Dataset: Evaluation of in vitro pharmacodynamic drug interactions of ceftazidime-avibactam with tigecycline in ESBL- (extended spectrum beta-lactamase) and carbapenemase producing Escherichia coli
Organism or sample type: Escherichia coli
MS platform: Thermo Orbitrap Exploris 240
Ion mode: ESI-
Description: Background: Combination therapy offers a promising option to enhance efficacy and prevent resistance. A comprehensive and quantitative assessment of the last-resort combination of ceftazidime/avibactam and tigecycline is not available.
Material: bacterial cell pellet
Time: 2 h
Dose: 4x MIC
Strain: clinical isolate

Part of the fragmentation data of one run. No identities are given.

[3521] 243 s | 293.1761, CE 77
m_z: [71.0142,96.9603,192.1152,193.1607,218.0959,220.1471,221.1317,221.1549,236.1058,236.1343,274.8813]
I: [47,58,97,34,23,561,17,1000,632,44,65]

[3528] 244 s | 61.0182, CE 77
m_z: [61.0182]
I: [1000]

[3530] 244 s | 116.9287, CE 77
m_z: [59.0140,79.0563,99.9259,100.0155,116.9288]
I: [134,33,329,30,1000]

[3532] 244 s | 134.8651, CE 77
m_z: [99.9259,106.8707,134.8657]
I: [85,24,1000]

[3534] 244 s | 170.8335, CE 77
m_z: [49.9546,56.0550,59.9949,59.9995,170.8339]
I: [328,325,320,346,1000]

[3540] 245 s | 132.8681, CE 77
m_z: [48.0567,63.9905,65.0145,85.0523,132.8681]
I: [24,25,55,27,1000]

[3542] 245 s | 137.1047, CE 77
m_z: [76.9705,137.1047]
I: [55,1000]

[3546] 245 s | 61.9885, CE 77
m_z: [45.9936,61.9885]
I: [62,1000]

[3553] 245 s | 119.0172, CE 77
m_z: [59.9676,60.9753,76.9702,101.0073,119.0172]
I: [126,105,675,99,1000]

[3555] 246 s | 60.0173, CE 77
m_z: [59.9856,60.0173]
I: [6,1000]

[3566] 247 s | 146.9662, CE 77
m_z: [45.9936,61.9885,71.0508,105.0467]
I: [53,1000,23,29]

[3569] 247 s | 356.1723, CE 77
m_z: [61.9886,68.1509,93.6339,94.5594,94.5661,112.8811,163.4519]
I: [1000,498,475,657,564,534,506]

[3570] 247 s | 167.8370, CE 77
m_z: [44.2823,48.5922,54.5298,63.1195,132.8683,151.1561,167.8364]
I: [68,65,84,75,1000,68,76]

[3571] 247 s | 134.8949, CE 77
m_z: [65.0147,99.9261,134.8948]
I: [42,144,1000]

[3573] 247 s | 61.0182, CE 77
m_z: [61.0182]
I: [1000]

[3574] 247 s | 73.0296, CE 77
m_z: [43.7338,73.0297]
I: [24,1000]

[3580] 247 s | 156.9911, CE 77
m_z: [45.7132,59.0140,65.0148,115.3464]
I: [98,1000,144,104]

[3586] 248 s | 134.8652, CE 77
m_z: [52.0273,99.9260,134.8657]
I: [24,67,1000]

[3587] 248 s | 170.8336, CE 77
m_z: [42.3291,49.4959,65.3702,105.3762,131.4868,164.5325,170.8338]
I: [264,276,244,291,320,272,1000]

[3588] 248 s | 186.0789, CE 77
m_z: [72.9636,121.0524,129.1565]
I: [1000,970,896]

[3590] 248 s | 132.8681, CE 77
m_z: [51.9760,65.0146,91.0306,106.0415,132.8681]
I: [24,103,33,85,1000]

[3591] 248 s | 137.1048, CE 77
m_z: [52.3881,56.5950,137.1048]
I: [38,30,1000]

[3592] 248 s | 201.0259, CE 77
m_z: [59.0140,151.1053,171.0051,201.0265]
I: [1000,91,101,109]

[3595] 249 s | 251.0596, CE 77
m_z: [59.5965,76.1704,89.6206,96.7232,151.4308,164.3446]
I: [836,842,1000,770,849,909]

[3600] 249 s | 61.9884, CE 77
m_z: [45.9936,61.9885]
I: [80,1000]

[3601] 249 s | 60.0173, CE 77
m_z: [60.0173]
I: [1000]

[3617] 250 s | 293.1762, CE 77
m_z: [71.0139,83.0150,96.9609,192.1161,193.1599,218.0966,220.1472,221.1330,221.1550,236.0753,236.1057,274.8813,293.1779]
I: [47,16,39,49,26,19,518,16,1000,29,603,26,46]

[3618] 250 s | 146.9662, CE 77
m_z: [40.6285,44.4352,44.5223,45.9936,50.4132,59.3508,61.9885,119.4908,126.0663,128.5208]
I: [22,22,20,47,19,22,1000,22,19,26]

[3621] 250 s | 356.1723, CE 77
m_z: [61.9888,64.9227,66.0651,80.8874,289.3178,326.0521,327.2575]
I: [1000,702,670,733,682,829,753]

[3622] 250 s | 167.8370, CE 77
m_z: [42.0371,42.9348,132.8682,167.8372]
I: [132,115,1000,129]

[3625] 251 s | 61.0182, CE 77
m_z: [61.0182]
I: [1000]

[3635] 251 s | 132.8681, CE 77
m_z: [40.9462,45.0422,54.9705,65.0146,106.0409,126.0544,132.8681]
I: [25,24,27,77,27,24,1000]

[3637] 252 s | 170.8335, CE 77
m_z: [40.4224,53.2568,75.8025,84.6101,103.7367,130.5203,167.5508,170.8336]
I: [385,381,320,338,385,374,377,1000]

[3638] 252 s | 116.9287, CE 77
m_z: [55.6289,60.2290,89.8153,99.9260,116.9288]
I: [34,31,36,332,1000]

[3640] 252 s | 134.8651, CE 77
m_z: [83.9815,99.9261,124.0240,134.8658]
I: [27,83,28,1000]

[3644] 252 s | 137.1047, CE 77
m_z: [42.7813,43.7901,56.7788,137.1048]
I: [28,32,26,1000]

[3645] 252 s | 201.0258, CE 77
m_z: [56.5510,59.0139,59.1060,77.4932,113.7023]
I: [94,1000,91,95,104]

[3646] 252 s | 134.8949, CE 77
m_z: [80.9650,99.9260,134.8948]
I: [45,152,1000]

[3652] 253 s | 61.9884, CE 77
m_z: [45.9936,61.9885]
I: [68,1000]

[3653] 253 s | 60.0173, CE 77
m_z: [59.9855,60.0173]
I: [6,1000]

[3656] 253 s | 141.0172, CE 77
m_z: [59.0140,63.9014,131.9924]
I: [1000,13,15]

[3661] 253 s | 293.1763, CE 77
m_z: [71.0141,96.9604,98.0517,113.8645,148.0530,192.1163,193.1601,217.0873,218.0958,220.1475,221.1335,221.1552,236.1058,274.8809,293.1792]
I: [37,34,16,17,28,65,35,18,19,487,14,1000,653,37,50]

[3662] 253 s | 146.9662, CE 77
m_z: [42.6149,45.9936,53.1203,61.9885,74.8422]
I: [18,40,19,1000,21]

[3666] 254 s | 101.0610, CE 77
m_z: [56.5419,101.0610]
I: [101,1000]

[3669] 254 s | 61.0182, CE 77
m_z: [61.0182]
I: [1000]

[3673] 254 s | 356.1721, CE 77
m_z: [56.5938,71.4181,114.0165,178.0840]
I: [897,790,1000,785]

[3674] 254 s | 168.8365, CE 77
m_z: [46.0997,72.5297,81.1692,94.2211,124.6779,168.8363]
I: [301,324,294,324,296,1000]

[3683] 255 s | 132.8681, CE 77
m_z: [61.6018,65.0146,66.1965,106.0413,132.8681]
I: [24,31,25,45,1000]

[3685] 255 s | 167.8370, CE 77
m_z: [55.2255,86.5964,93.1057,94.4727,119.3744,123.7144,131.5793,132.8678,164.7841]
I: [140,160,136,165,126,146,146,1000,137]

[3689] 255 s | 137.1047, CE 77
m_z: [100.0673,137.1048]
I: [36,1000]

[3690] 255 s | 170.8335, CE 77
m_z: [140.0291,154.0692,170.8338]
I: [187,324,1000]
